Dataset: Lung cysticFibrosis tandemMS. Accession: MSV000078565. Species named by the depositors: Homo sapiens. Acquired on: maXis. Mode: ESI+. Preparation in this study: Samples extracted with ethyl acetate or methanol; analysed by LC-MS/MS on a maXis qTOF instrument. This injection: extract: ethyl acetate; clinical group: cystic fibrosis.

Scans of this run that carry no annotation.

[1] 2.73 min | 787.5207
<mz_array>340.032 438.284 571.386 596.374 612.370 614.385 615.391 696.432 710.443 711.457 726.437 727.440 769.480 770.483</mz_array>
<intensity_array>16 20 15 17 20 100 21 15 42 25 48 22 30 18</intensity_array>

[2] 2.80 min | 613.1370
<mz_array>180.038 197.125 237.986 318.051 319.051 334.019 354.987 374.993 463.942 464.083 469.193 472.318 501.228 609.347</mz_array>
<intensity_array>6 6 6 100 23 7 6 7 6 6 6 5 5 6</intensity_array>

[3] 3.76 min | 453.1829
<mz_array>187.914 208.922 257.886 323.222 351.394 361.975 365.910 380.829 386.913 403.916 409.811 432.737 448.994 451.226</mz_array>
<intensity_array>90 81 76 100 65 67 64 67 64 68 72 76 65 67</intensity_array>

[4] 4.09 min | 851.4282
<mz_array>132.985 193.851 325.084 435.833 437.194 438.197 576.238 631.737 652.969 753.290 769.700 772.899 808.003 808.979</mz_array>
<intensity_array>7 7 9 7 100 16 7 7 11 7 7 7 10 12</intensity_array>

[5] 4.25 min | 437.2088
<mz_array>140.071 220.926 250.903 291.779 302.014 319.762 339.236 357.353 361.857 368.889 373.342 374.215 383.988 397.456</mz_array>
<intensity_array>91 63 88 100 63 91 63 77 63 75 77 63 68 98</intensity_array>

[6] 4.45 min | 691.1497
<mz_array>226.948 227.029 267.898 288.917 307.945 346.822 355.673 356.057 357.061 358.055 359.057 360.050 572.624 647.515</mz_array>
<intensity_array>7 5 5 5 5 5 5 100 37 83 10 18 5 5</intensity_array>

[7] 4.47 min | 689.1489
<mz_array>164.924 194.134 248.893 250.915 256.859 273.779 356.057 357.063 358.055 359.056 360.052 374.063 531.775 569.476</mz_array>
<intensity_array>3 3 2 3 3 3 100 20 55 11 3 4 4 3</intensity_array>

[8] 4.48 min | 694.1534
<mz_array>158.962 310.923 340.075 352.002 356.058 357.061 358.055 359.058 360.052 361.057 376.072 495.826 526.951 593.210</mz_array>
<intensity_array>4 4 4 4 45 21 100 22 17 8 4 4 3 4</intensity_array>

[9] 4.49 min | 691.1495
<mz_array>356.058 357.060 358.056 359.057 360.053 361.058</mz_array>
<intensity_array>100 22 57 14 10 2</intensity_array>

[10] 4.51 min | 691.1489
<mz_array>251.924 291.819 311.660 336.018 356.057 357.059 358.054 359.056 360.052 376.055 491.944 603.395 615.743 647.682</mz_array>
<intensity_array>3 3 4 3 100 25 79 10 7 4 3 3 3 3</intensity_array>

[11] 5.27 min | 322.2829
<mz_array>184.886 214.049 234.899 261.094 261.931 263.889 279.074 288.130 289.106 289.916 292.020 312.264 319.232 320.039</mz_array>
<intensity_array>86 79 100 67 81 71 73 98 73 79 95 84 75 73</intensity_array>

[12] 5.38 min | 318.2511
<mz_array>96.078 191.223 196.904 239.988 245.212 245.761 256.798 263.075 269.842 271.915 279.969 299.182 301.236 316.323</mz_array>
<intensity_array>57 57 57 64 54 68 60 73 65 62 67 64 66 100</intensity_array>

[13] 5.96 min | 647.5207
<mz_array>104.141 105.140 106.021 172.038 204.135 250.139 264.267 304.226 320.255 321.256 322.271 323.261 365.283 636.722</mz_array>
<intensity_array>6 6 6 6 9 16 6 11 100 31 10 6 12 7</intensity_array>

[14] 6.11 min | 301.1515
<mz_array>154.047 163.128 171.004 189.163 203.943 242.900 243.899 258.254 280.905 281.045 281.202 281.910 282.268 284.867</mz_array>
<intensity_array>52 65 57 51 58 51 73 53 54 67 61 62 100 55</intensity_array>

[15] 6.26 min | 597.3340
<mz_array>185.159 199.088 279.137 283.787 302.142 325.135 331.171 467.841 510.256 517.051 536.198 591.714 595.381 595.460</mz_array>
<intensity_array>18 17 11 13 11 12 14 13 12 12 16 12 100 12</intensity_array>

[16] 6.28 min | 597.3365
<mz_array>158.962 215.095 295.176 337.216 375.278 387.743 409.786 470.759 500.996 528.853 539.959 583.150 595.184 595.380</mz_array>
<intensity_array>6 6 8 8 8 7 6 7 7 8 8 7 7 100</intensity_array>

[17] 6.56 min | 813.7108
<mz_array>125.919 140.871 184.002 184.073 194.007 264.261 491.578 529.704 625.084 722.718 769.755 777.679 809.596 811.553</mz_array>
<intensity_array>12 8 10 100 11 8 9 10 8 9 9 9 9 13</intensity_array>

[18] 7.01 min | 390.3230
<mz_array>138.895 149.024 184.075 223.178 226.948 279.230 279.702 322.364 324.887 327.215 341.356 362.693 372.236 388.256</mz_array>
<intensity_array>82 76 81 77 67 73 79 72 100 82 97 68 70 69</intensity_array>

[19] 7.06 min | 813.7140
<mz_array>148.061 184.074 185.073 214.958 221.142 226.951 242.925 265.971 355.328 458.801 471.350 634.540 679.215 777.002</mz_array>
<intensity_array>11 100 12 8 10 18 10 8 10 9 11 9 10 9</intensity_array>

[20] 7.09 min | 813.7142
<mz_array>115.891 116.923 149.092 166.060 184.072 299.864 318.223 369.385 504.060 675.254 679.023 754.202 810.582 811.549</mz_array>
<intensity_array>6 6 4 6 100 4 5 6 4 5 5 6 7 8</intensity_array>

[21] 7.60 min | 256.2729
<mz_array>102.092 116.000 120.146 156.887 158.153 164.972 191.981 199.810 208.086 212.028 213.920 214.226 221.118 231.932</mz_array>
<intensity_array>91 61 77 58 73 68 61 61 80 78 100 61 76 66</intensity_array>

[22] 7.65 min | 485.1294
<mz_array>225.052 265.955 283.221 304.158 307.704 319.143 321.133 351.308 362.118 394.791 408.909 456.333 482.337 482.424</mz_array>
<intensity_array>95 77 82 77 89 79 80 77 86 84 96 82 100 93</intensity_array>

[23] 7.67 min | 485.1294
<mz_array>115.081 184.970 208.968 218.164 227.134 287.931 331.718 332.911 370.901 384.744 419.770 424.220 427.714 476.839</mz_array>
<intensity_array>76 100 93 71 81 81 74 83 82 78 72 93 81 88</intensity_array>

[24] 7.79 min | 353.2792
<mz_array>152.073 195.175 220.930 227.140 297.049 303.303 309.083 313.894 318.163 318.283 335.296 338.341 344.931 351.200</mz_array>
<intensity_array>20 25 20 25 25 22 29 25 27 23 49 100 22 24</intensity_array>

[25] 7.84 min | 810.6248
<mz_array>97.964 125.001 125.950 184.073 185.073 214.958 250.147 455.343 465.130 472.760 626.597 671.765 708.773 775.650</mz_array>
<intensity_array>5 5 5 100 10 5 6 4 5 5 5 5 5 4</intensity_array>

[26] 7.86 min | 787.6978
<mz_array>134.861 184.073 226.960 264.280 334.026 342.224 366.264 455.211 609.518 758.492 782.574 783.551 784.577 785.587</mz_array>
<intensity_array>14 100 10 15 10 11 15 10 11 11 10 10 18 13</intensity_array>

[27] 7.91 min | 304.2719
<mz_array>97.097 158.974 190.870 219.992 231.100 247.126 253.192 267.905 275.036 293.175 298.047 299.915 302.116 302.242</mz_array>
<intensity_array>73 93 73 70 62 60 83 87 88 67 100 62 65 65</intensity_array>

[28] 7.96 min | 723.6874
<mz_array>158.967 301.251 301.755 302.260 304.258 310.258 441.886 442.388 442.886 443.394 582.522 583.026 583.530 585.012</mz_array>
<intensity_array>7 100 39 20 11 8 21 12 7 8 54 43 12 9</intensity_array>

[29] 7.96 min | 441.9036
<mz_array>144.068 158.967 161.115 223.063 299.702 301.251 301.753 302.256 302.747 303.250 310.261 335.185 338.283 440.230</mz_array>
<intensity_array>10 10 9 9 11 100 76 16 10 17 19 19 9 12</intensity_array>

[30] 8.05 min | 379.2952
<mz_array>131.966 141.955 165.113 177.066 193.054 199.979 215.127 224.119 244.148 299.205 321.026 339.008 375.028 377.325</mz_array>
<intensity_array>59 61 56 67 59 70 63 64 100 59 62 63 58 90</intensity_array>

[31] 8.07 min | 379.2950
<mz_array>107.964 158.962 225.094 251.085 286.070 295.337 311.199 317.221 339.239 340.776 344.204 354.200 363.407 377.772</mz_array>
<intensity_array>68 67 68 76 92 70 94 95 68 83 74 76 100 88</intensity_array>

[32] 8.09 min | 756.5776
<mz_array>98.986 102.138 104.105 127.071 146.984 184.073 226.951 363.942 417.319 456.197 470.237 573.487 677.482 713.505</mz_array>
<intensity_array>8 9 9 9 7 100 8 8 7 7 8 7 8 7</intensity_array>

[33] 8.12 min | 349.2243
<mz_array>133.068 158.982 190.874 202.230 233.797 275.193 287.232 304.259 309.210 313.278 327.748 333.220 346.155 347.179</mz_array>
<intensity_array>60 70 44 63 90 62 52 100 48 46 77 43 61 54</intensity_array>

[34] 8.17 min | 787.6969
<mz_array>104.108 184.046 184.073 186.076 195.005 264.283 393.666 399.211 511.165 511.385 782.542 783.584 784.578 785.583</mz_array>
<intensity_array>9 9 100 19 9 9 10 9 10 10 10 9 21 21</intensity_array>

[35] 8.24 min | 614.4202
<mz_array>155.977 182.000 194.026 263.068 275.073 278.093 332.166 333.144 334.159 335.166 336.172 344.695 352.168 612.394</mz_array>
<intensity_array>10 14 10 12 23 12 13 15 100 41 11 10 26 14</intensity_array>

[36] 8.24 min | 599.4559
<mz_array>173.005 191.058 224.045 295.112 313.204 319.195 320.197 321.244 336.938 337.205 338.203 341.206 355.221 448.160</mz_array>
<intensity_array>6 7 8 8 7 60 17 8 8 100 14 6 8 7</intensity_array>

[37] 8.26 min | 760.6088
<mz_array>104.104 136.942 139.113 184.073 185.074 226.951 339.298 376.312 378.321 407.165 448.265 619.962 758.498 758.575</mz_array>
<intensity_array>9 7 9 100 11 9 8 10 9 8 9 8 10 33</intensity_array>

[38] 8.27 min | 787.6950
<mz_array>178.783 184.074 184.897 185.073 186.073 266.192 362.922 512.943 644.603 652.334 783.579 784.579 785.602 785.890</mz_array>
<intensity_array>6 100 9 28 8 8 8 8 8 7 7 11 10 7</intensity_array>

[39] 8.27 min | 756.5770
<mz_array>124.996 146.981 161.796 184.074 185.077 219.220 221.142 337.220 339.287 400.222 404.288 551.497 618.828 620.814</mz_array>
<intensity_array>6 22 5 100 12 6 6 5 6 6 5 6 7 6</intensity_array>

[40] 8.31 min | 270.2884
<mz_array>123.121 128.948 130.089 153.856 156.991 158.963 160.088 201.075 216.770 217.195 239.144 243.160 247.219 248.977</mz_array>
<intensity_array>78 82 74 69 94 78 91 66 65 100 65 72 83 92</intensity_array>

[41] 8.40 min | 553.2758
<mz_array>141.126 165.092 270.218 323.791 357.409 429.374 433.129 439.124 458.090 465.241 467.148 519.773 551.221 551.352</mz_array>
<intensity_array>45 42 34 36 47 36 38 41 35 40 35 38 41 100</intensity_array>

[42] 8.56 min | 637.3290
<mz_array>147.115 189.160 295.110 337.022 338.029 393.084 394.093 469.115 525.178 526.188 527.185 581.241 582.243 583.247</mz_array>
<intensity_array>14 10 13 73 13 59 18 10 28 15 10 100 26 10</intensity_array>

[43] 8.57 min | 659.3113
<mz_array>129.992 242.928 291.129 339.286 340.291 341.286 392.163 557.767 582.246 582.280 633.548 638.313 639.320 657.385</mz_array>
<intensity_array>22 24 27 100 38 22 25 24 33 23 22 34 34 24</intensity_array>

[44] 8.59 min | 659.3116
<mz_array>238.105 250.102 261.963 314.701 339.286 340.287 351.225 352.229 391.164 506.336 526.170 616.009 638.305 639.313</mz_array>
<intensity_array>28 23 23 25 31 37 100 34 30 26 29 23 48 81</intensity_array>

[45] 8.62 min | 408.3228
<mz_array>178.118 184.072 192.131 221.174 222.178 248.163 250.177 251.177 264.266 265.262 266.172 267.172 363.302 406.290</mz_array>
<intensity_array>12 53 13 100 13 12 63 34 27 11 29 18 12 14</intensity_array>

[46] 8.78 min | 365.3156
<mz_array>154.113 211.825 216.114 231.082 261.056 265.728 273.831 293.252 304.349 305.173 312.015 314.832 358.278 363.158</mz_array>
<intensity_array>51 60 52 52 70 70 67 63 54 69 52 54 62 100</intensity_array>

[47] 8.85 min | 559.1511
<mz_array>173.077 223.058 267.709 271.177 299.144 301.209 303.225 373.095 374.095 401.002 431.256 492.315 557.350 557.424</mz_array>
<intensity_array>100 36 32 31 30 33 40 50 43 31 33 34 43 37</intensity_array>

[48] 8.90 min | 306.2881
<mz_array>112.969 117.988 129.072 139.938 158.969 206.963 218.072 245.985 248.199 275.032 279.732 289.059 303.274 304.292</mz_array>
<intensity_array>59 64 94 67 62 68 91 100 68 62 57 70 78 43</intensity_array>

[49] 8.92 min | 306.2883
<mz_array>150.136 169.130 186.888 198.107 199.203 202.890 217.054 231.021 231.248 232.026 242.107 273.137 275.037 278.031</mz_array>
<intensity_array>73 78 96 85 96 89 80 78 82 82 100 87 100 75</intensity_array>

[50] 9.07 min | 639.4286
<mz_array>133.081 158.965 327.222 328.231 332.293 333.295 346.878 351.249 359.217 415.262 570.302 585.502 590.099 637.355</mz_array>
<intensity_array>7 6 10 6 100 16 5 6 6 7 5 6 5 5</intensity_array>

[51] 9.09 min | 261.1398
<mz_array>95.079 111.895 117.124 121.099 131.003 154.831 199.147 208.142 213.177 215.802 222.894 258.280 259.083 259.108</mz_array>
<intensity_array>63 44 43 49 100 42 64 93 61 45 50 57 69 55</intensity_array>

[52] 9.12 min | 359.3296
<mz_array>97.121 123.113 125.141 154.170 158.965 179.178 183.213 244.814 267.268 268.273 285.280 324.228 341.305 342.311</mz_array>
<intensity_array>8 11 8 8 8 8 8 9 66 15 22 8 100 17</intensity_array>

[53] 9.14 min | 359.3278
<mz_array>109.102 112.121 137.133 165.162 183.217 228.859 249.255 267.268 293.211 303.288 316.165 341.304 342.309 356.218</mz_array>
<intensity_array>12 7 13 7 8 7 10 50 7 8 7 100 20 7</intensity_array>

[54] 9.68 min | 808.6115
<mz_array>135.123 170.975 184.073 185.074 226.949 244.901 265.957 403.228 455.284 604.564 626.587 652.596 770.639 806.570</mz_array>
<intensity_array>4 4 100 6 13 4 7 4 4 5 6 4 4 7</intensity_array>

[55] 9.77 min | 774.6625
<mz_array>124.998 129.987 184.072 185.078 339.287 340.299 509.160 556.406 699.356 770.590 771.481 771.611 772.491 772.619</mz_array>
<intensity_array>8 10 100 14 54 14 8 9 9 11 36 12 17 14</intensity_array>

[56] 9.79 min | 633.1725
<mz_array>158.967 201.081 207.031 226.952 228.047 239.147 267.996 272.917 282.277 299.065 363.160 430.922 580.276 581.240</mz_array>
<intensity_array>100 47 46 59 58 48 47 54 50 46 47 53 60 55</intensity_array>

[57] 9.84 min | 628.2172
<mz_array>223.062 225.044 267.001 281.049 285.005 299.064 341.018 355.067 359.026 371.101 372.102 373.099 445.121 446.114</mz_array>
<intensity_array>48 26 22 19 24 41 19 73 22 100 32 28 22 18</intensity_array>

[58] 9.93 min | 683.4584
<mz_array>158.960 200.106 282.980 293.913 315.189 347.193 350.217 362.933 379.119 387.258 565.652 571.283 598.324 680.415</mz_array>
<intensity_array>72 84 88 100 78 75 78 92 86 80 75 75 86 73</intensity_array>

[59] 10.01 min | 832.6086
<mz_array>132.023 146.981 158.967 184.073 447.941 551.462 577.529 652.542 652.600 653.608 713.352 737.474 776.590 777.600</mz_array>
<intensity_array>12 11 10 28 11 11 10 11 100 40 11 12 35 14</intensity_array>

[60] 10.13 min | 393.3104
<mz_array>103.932 149.024 151.032 156.807 158.970 184.072 226.949 264.263 268.123 284.179 289.141 340.351 370.748 391.278</mz_array>
<intensity_array>19 100 21 26 21 28 29 26 24 27 23 24 24 22</intensity_array>

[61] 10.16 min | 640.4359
<mz_array>190.849 225.172 226.950 242.073 253.145 284.263 302.054 367.846 393.303 444.981 534.919 570.878 582.886 638.342</mz_array>
<intensity_array>52 55 100 54 51 47 58 50 52 55 50 56 49 74</intensity_array>

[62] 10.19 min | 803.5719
<mz_array>121.099 146.980 184.073 216.934 226.950 291.232 382.309 413.266 414.267 417.246 417.384 498.897 601.451 801.420</mz_array>
<intensity_array>7 12 42 8 14 7 7 100 18 7 8 8 7 7</intensity_array>

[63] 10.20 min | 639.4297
<mz_array>143.105 219.111 249.156 282.277 339.283 404.295 463.248 509.924 535.089 569.316 593.947 595.276 626.876 637.382</mz_array>
<intensity_array>79 62 72 61 68 62 78 75 63 75 69 74 61 100</intensity_array>

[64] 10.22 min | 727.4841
<mz_array>184.072 295.204 320.869 361.052 389.288 393.301 565.202 670.219 683.234 684.228 685.235 686.232 724.258 725.271</mz_array>
<intensity_array>62 18 22 18 20 41 18 27 100 38 52 62 24 18</intensity_array>

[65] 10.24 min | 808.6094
<mz_array>146.981 163.166 178.121 184.074 200.957 226.949 265.961 339.298 430.911 469.918 503.284 626.507 626.592 806.563</mz_array>
<intensity_array>9 7 7 100 7 12 7 6 6 9 6 8 12 11</intensity_array>

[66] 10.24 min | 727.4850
<mz_array>184.075 277.177 283.975 336.924 359.059 389.326 392.293 394.294 656.528 657.364 683.228 684.236 685.232 725.395</mz_array>
<intensity_array>100 28 29 33 56 31 29 31 37 28 95 28 38 34</intensity_array>

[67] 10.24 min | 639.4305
<mz_array>184.108 267.121 279.111 283.127 301.144 336.935 338.251 363.943 366.303 457.839 479.323 635.480 636.371 637.867</mz_array>
<intensity_array>48 47 36 39 100 53 42 39 43 39 37 37 42 56</intensity_array>

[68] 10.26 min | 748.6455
<mz_array>124.999 184.074 185.079 267.251 291.809 360.325 371.737 413.267 414.279 714.490 745.598 745.642 746.391 746.591</mz_array>
<intensity_array>14 100 15 10 10 9 10 39 19 10 10 12 11 10</intensity_array>

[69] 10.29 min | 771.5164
<mz_array>113.899 146.984 184.072 185.076 195.011 226.950 313.278 339.289 591.450 657.328 768.590 768.918 769.501 769.606</mz_array>
<intensity_array>10 14 100 12 10 26 13 27 9 9 31 9 12 9</intensity_array>

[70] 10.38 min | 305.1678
<mz_array>129.990 144.816 158.959 202.876 212.880 217.207 231.939 275.032 276.042 277.253 283.107 301.807 303.107 303.166</mz_array>
<intensity_array>29 39 32 33 31 31 28 36 30 34 38 30 100 29</intensity_array>

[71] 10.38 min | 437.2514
<mz_array>121.103 163.993 184.067 184.891 188.043 309.164 367.293 378.886 379.231 393.204 403.236 406.214 435.202 435.307</mz_array>
<intensity_array>53 65 46 47 46 51 51 51 48 50 47 52 100 53</intensity_array>

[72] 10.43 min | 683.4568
<mz_array>226.952 271.083 385.237 480.853 481.202 497.276 498.901 566.959 601.584 617.858 630.293 652.192 679.486 680.420</mz_array>
<intensity_array>82 93 76 85 82 85 84 79 76 75 85 78 99 100</intensity_array>

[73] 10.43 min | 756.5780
<mz_array>96.989 124.999 146.982 184.073 226.953 239.237 265.974 339.283 353.277 396.878 551.502 552.503 571.482 754.578</mz_array>
<intensity_array>8 14 23 100 12 8 8 14 9 8 11 11 10 9</intensity_array>

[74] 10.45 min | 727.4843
<mz_array>123.115 184.073 200.951 372.973 392.242 407.956 421.280 435.224 603.229 644.306 658.936 724.331 724.550 725.441</mz_array>
<intensity_array>76 81 76 82 91 82 76 79 76 97 78 76 100 87</intensity_array>

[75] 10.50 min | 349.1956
<mz_array>155.083 254.257 258.132 265.961 273.828 283.077 309.203 347.135 347.170 347.222 347.348</mz_array>
<intensity_array>51 60 50 64 83 45 50 100 50 51 50</intensity_array>

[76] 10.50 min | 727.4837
<mz_array>107.966 160.932 184.029 184.075 226.915 360.054 368.144 414.062 457.115 641.381 648.919 725.363 725.428 725.515</mz_array>
<intensity_array>39 38 42 100 41 36 38 46 41 37 43 49 43 36</intensity_array>

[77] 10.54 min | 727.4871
<mz_array>131.074 184.073 226.953 311.931 362.982 385.139 404.744 551.488 596.544 596.908 644.119 656.131 657.363 724.155</mz_array>
<intensity_array>55 81 100 55 56 49 62 52 56 47 51 47 47 51</intensity_array>

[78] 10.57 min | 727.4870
<mz_array>129.989 184.071 252.873 379.995 420.891 443.907 482.879 551.495 649.639 660.817 704.997 724.174 724.524 725.387</mz_array>
<intensity_array>34 100 28 31 29 30 30 30 28 28 35 29 32 53</intensity_array>

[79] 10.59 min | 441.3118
<mz_array>222.069 296.340 299.145 304.988 305.256 308.892 372.175 373.965 415.663 421.316 431.806 438.231 439.269 439.336</mz_array>
<intensity_array>45 43 46 39 44 47 53 39 39 45 45 100 77 42</intensity_array>

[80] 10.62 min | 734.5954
<mz_array>143.033 184.073 185.076 191.105 200.951 226.950 291.229 381.307 443.941 546.001 603.479 665.490 731.425 732.408</mz_array>
<intensity_array>10 100 14 8 8 11 10 9 12 9 8 11 13 13</intensity_array>

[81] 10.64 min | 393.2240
<mz_array>124.996 129.983 184.075 185.074 226.964 254.134 264.267 325.070 336.953 356.736 358.154 376.258 390.290 391.097</mz_array>
<intensity_array>65 66 89 86 70 87 69 100 63 65 68 77 79 63</intensity_array>

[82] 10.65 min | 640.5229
<mz_array>130.006 226.952 242.928 281.933 311.123 361.282 362.948 370.871 387.278 441.302 536.701 572.077 608.385 622.799</mz_array>
<intensity_array>91 97 80 81 74 93 100 83 78 80 72 80 77 84</intensity_array>

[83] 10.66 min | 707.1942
<mz_array>205.109 226.949 285.015 285.059 373.102 374.096 401.999 431.912 437.230 619.249 639.489 640.418 640.499 641.508</mz_array>
<intensity_array>31 43 31 30 34 44 32 57 29 32 100 31 67 32</intensity_array>

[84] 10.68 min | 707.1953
<mz_array>226.951 298.082 356.066 357.065 361.028 371.103 372.103 373.099 429.097 445.118 447.122 639.418 639.498 640.497</mz_array>
<intensity_array>50 44 38 66 36 34 33 39 44 59 35 67 100 33</intensity_array>

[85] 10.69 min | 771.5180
<mz_array>146.980 158.966 184.074 195.002 226.951 339.289 362.928 430.913 498.894 566.873 639.494 711.517 768.586 769.596</mz_array>
<intensity_array>15 27 100 25 36 17 19 14 14 16 13 14 25 19</intensity_array>

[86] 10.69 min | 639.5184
<mz_array>160.973 237.931 257.305 271.158 294.934 321.097 420.875 430.918 486.910 499.822 506.211 569.314 628.905 636.371</mz_array>
<intensity_array>55 54 65 57 53 53 53 57 56 55 57 100 67 62</intensity_array>

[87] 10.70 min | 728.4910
<mz_array>184.073 226.953 277.107 294.948 303.156 355.212 419.248 467.102 507.161 552.500 592.808 725.145 726.129 726.446</mz_array>
<intensity_array>61 38 39 43 41 44 40 53 37 37 37 82 100 41</intensity_array>

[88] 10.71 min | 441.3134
<mz_array>129.987 163.026 173.076 304.970 315.171 339.162 364.903 371.982 421.095 437.243 438.238 439.242 439.304 439.655</mz_array>
<intensity_array>43 30 47 41 49 34 34 30 31 51 100 73 30 35</intensity_array>

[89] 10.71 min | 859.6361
<mz_array>226.954 315.156 441.298 442.301 443.305 634.866</mz_array>
<intensity_array>3 4 100 30 9 2</intensity_array>

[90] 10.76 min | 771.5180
<mz_array>184.073 195.002 226.953 294.937 362.926 430.917 441.300 465.250 498.901 499.907 566.899 768.591 769.490 769.601</mz_array>
<intensity_array>100 15 54 15 27 19 12 12 23 19 31 24 11 18</intensity_array>

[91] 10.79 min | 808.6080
<mz_array>135.123 146.984 184.073 185.076 469.952 472.898 493.265 625.507 626.582 627.574 673.894 743.451 743.615 744.630</mz_array>
<intensity_array>10 18 100 16 10 13 10 11 26 13 16 10 19 11</intensity_array>
